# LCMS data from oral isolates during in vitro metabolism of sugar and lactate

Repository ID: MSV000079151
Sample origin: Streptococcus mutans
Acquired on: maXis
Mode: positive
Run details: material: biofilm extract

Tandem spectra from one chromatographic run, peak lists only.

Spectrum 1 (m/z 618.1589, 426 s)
(540.003, 999)
(477.990, 970)
(558.013, 848)
(475.996, 437)
(393.970, 408)
(415.967, 396)
(414.963, 373)
(289.944, 267)
(455.989, 257)
(311.947, 243)

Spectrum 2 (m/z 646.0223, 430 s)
(644.009, 999)
(581.231, 214)
(613.263, 139)
(582.245, 118)
(614.261, 115)
(494.227, 85)
(301.156, 69)
(296.108, 67)
(295.104, 62)
(297.123, 59)

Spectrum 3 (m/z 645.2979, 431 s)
(581.238, 999)
(494.232, 714)
(297.125, 619)
(582.237, 385)
(492.194, 370)
(523.090, 370)
(613.262, 350)
(621.167, 345)
(403.175, 320)
(273.162, 310)

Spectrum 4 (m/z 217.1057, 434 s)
(217.103, 999)
(193.000, 171)
(178.109, 151)
(128.983, 128)
(176.022, 112)
(138.946, 107)
(193.080, 107)
(174.986, 101)
(177.125, 101)
(194.965, 94)

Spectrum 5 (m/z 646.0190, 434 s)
(644.009, 999)
(409.161, 174)
(581.234, 121)
(613.259, 100)
(494.219, 73)
(471.199, 70)
(400.779, 61)
(329.957, 59)
(537.272, 56)
(613.301, 56)

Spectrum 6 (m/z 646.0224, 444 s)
(644.010, 999)
(581.243, 353)
(582.243, 204)
(613.271, 145)
(416.195, 130)
(566.211, 100)
(326.381, 74)
(571.975, 74)
(447.206, 71)
(493.104, 67)

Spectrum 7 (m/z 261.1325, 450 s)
(261.130, 999)
(246.972, 128)
(238.040, 121)
(206.972, 119)
(248.199, 119)
(259.272, 117)
(185.011, 113)
(123.083, 108)
(135.939, 108)
(217.997, 104)

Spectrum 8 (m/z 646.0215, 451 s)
(644.010, 999)
(581.241, 202)
(613.264, 134)
(344.170, 89)
(386.182, 86)
(448.205, 86)
(614.274, 80)
(286.087, 71)
(417.208, 69)
(633.598, 67)

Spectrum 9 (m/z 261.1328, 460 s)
(261.130, 999)
(239.044, 169)
(176.948, 156)
(228.037, 156)
(237.964, 147)
(174.944, 145)
(171.078, 143)
(200.932, 123)
(237.019, 123)
(144.002, 119)

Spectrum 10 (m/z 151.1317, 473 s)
(135.104, 999)
(151.130, 328)
(134.097, 275)
(136.107, 140)
(120.080, 77)
(132.005, 46)
(118.066, 46)

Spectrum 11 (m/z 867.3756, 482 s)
(453.167, 999)
(454.168, 427)
(455.171, 161)
(437.185, 139)
(499.097, 104)
(292.975, 99)
(453.118, 97)
(492.941, 92)
(292.822, 88)
(438.167, 88)

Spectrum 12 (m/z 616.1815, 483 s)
(616.177, 999)
(557.163, 712)
(558.165, 248)
(498.153, 85)
(614.179, 75)
(559.169, 54)
(499.157, 24)
(528.155, 24)

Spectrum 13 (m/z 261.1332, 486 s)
(261.130, 999)
(259.280, 229)
(221.156, 179)
(259.162, 141)
(218.939, 117)
(223.191, 117)
(158.937, 109)
(203.140, 105)
(220.931, 100)
(226.923, 97)

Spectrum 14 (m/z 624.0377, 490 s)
(622.030, 999)
(540.006, 100)
(477.988, 76)
(413.972, 70)
(475.991, 60)
(393.970, 45)
(351.961, 45)
(558.012, 44)
(455.987, 35)
(289.942, 30)

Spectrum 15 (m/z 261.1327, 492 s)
(261.131, 999)
(259.285, 128)
(123.090, 117)
(210.979, 113)
(190.012, 108)
(151.034, 101)
(91.963, 97)
(133.063, 93)
(201.085, 93)
(259.170, 90)

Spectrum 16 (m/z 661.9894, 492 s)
(659.982, 999)
(618.178, 292)
(617.177, 250)
(619.165, 248)
(661.984, 227)
(459.475, 152)
(635.188, 145)
(660.305, 136)
(413.278, 133)
(600.850, 129)

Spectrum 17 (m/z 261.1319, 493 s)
(261.131, 999)
(203.143, 138)
(237.099, 107)
(229.994, 105)
(188.124, 103)
(224.051, 103)
(217.995, 101)
(222.178, 101)
(242.920, 101)
(195.063, 100)

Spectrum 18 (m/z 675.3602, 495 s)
(675.357, 999)
(616.175, 552)
(513.305, 291)
(557.167, 219)
(617.175, 175)
(583.859, 170)
(618.182, 144)
(338.969, 134)
(487.490, 132)
(672.862, 130)

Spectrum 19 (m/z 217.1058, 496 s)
(217.105, 999)
(199.148, 114)
(178.083, 108)
(197.103, 104)
(177.130, 95)
(174.991, 93)
(204.898, 88)
(166.910, 85)
(198.917, 83)
(133.063, 78)

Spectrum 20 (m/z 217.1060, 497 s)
(217.105, 999)
(185.052, 123)
(195.135, 118)
(128.992, 100)
(105.066, 97)
(100.989, 95)
(192.017, 95)
(199.938, 93)
(151.942, 92)
(177.995, 88)

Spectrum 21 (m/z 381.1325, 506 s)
(381.131, 999)
(283.917, 177)
(193.100, 175)
(202.088, 158)
(295.197, 147)
(311.002, 142)
(352.016, 140)
(362.272, 140)
(327.133, 135)
(158.929, 128)

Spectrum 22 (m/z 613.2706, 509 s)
(557.164, 999)
(558.168, 578)
(555.157, 246)
(497.147, 240)
(498.146, 175)
(499.167, 127)
(521.205, 127)
(484.152, 125)
(310.129, 123)
(255.231, 117)

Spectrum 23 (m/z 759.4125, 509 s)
(759.411, 999)
(476.154, 193)
(441.904, 161)
(553.933, 152)
(422.275, 142)
(467.749, 142)
(315.118, 137)
(516.950, 137)
(673.720, 137)
(712.254, 135)

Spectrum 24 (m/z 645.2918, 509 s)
(581.236, 999)
(613.262, 982)
(521.214, 854)
(582.248, 369)
(535.225, 336)
(583.232, 336)
(337.099, 299)
(566.207, 290)
(439.214, 282)
(312.094, 261)

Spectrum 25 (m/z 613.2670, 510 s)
(557.161, 999)
(558.170, 510)
(543.156, 154)
(547.278, 103)
(567.348, 103)
(555.182, 101)
(490.840, 98)
(404.869, 95)
(330.163, 93)
(264.965, 88)

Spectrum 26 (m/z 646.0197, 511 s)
(644.010, 999)
(581.247, 106)
(582.266, 93)
(545.222, 73)
(646.020, 67)
(357.936, 63)
(266.178, 62)
(300.945, 56)
(232.094, 56)
(233.092, 55)

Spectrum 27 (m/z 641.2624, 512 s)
(641.258, 999)
(476.177, 497)
(613.257, 491)
(287.165, 457)
(458.165, 394)
(598.462, 394)
(323.119, 388)
(552.018, 388)
(264.965, 382)
(494.189, 365)

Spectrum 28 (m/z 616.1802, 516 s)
(616.176, 999)
(557.163, 576)
(558.167, 351)
(614.181, 122)
(499.154, 106)
(559.174, 82)
(498.149, 70)
(548.503, 58)
(413.100, 53)
(413.974, 53)

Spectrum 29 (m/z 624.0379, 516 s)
(622.030, 999)
(540.005, 136)
(477.989, 99)
(455.989, 71)
(393.969, 69)
(475.990, 65)
(558.017, 57)
(331.957, 44)
(413.974, 40)
(415.972, 38)

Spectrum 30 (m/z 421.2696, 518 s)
(421.267, 999)
(350.232, 221)
(313.210, 103)
(336.975, 70)
(225.125, 66)
(413.972, 66)
(149.022, 63)
(211.998, 61)
(261.105, 60)
(384.829, 58)
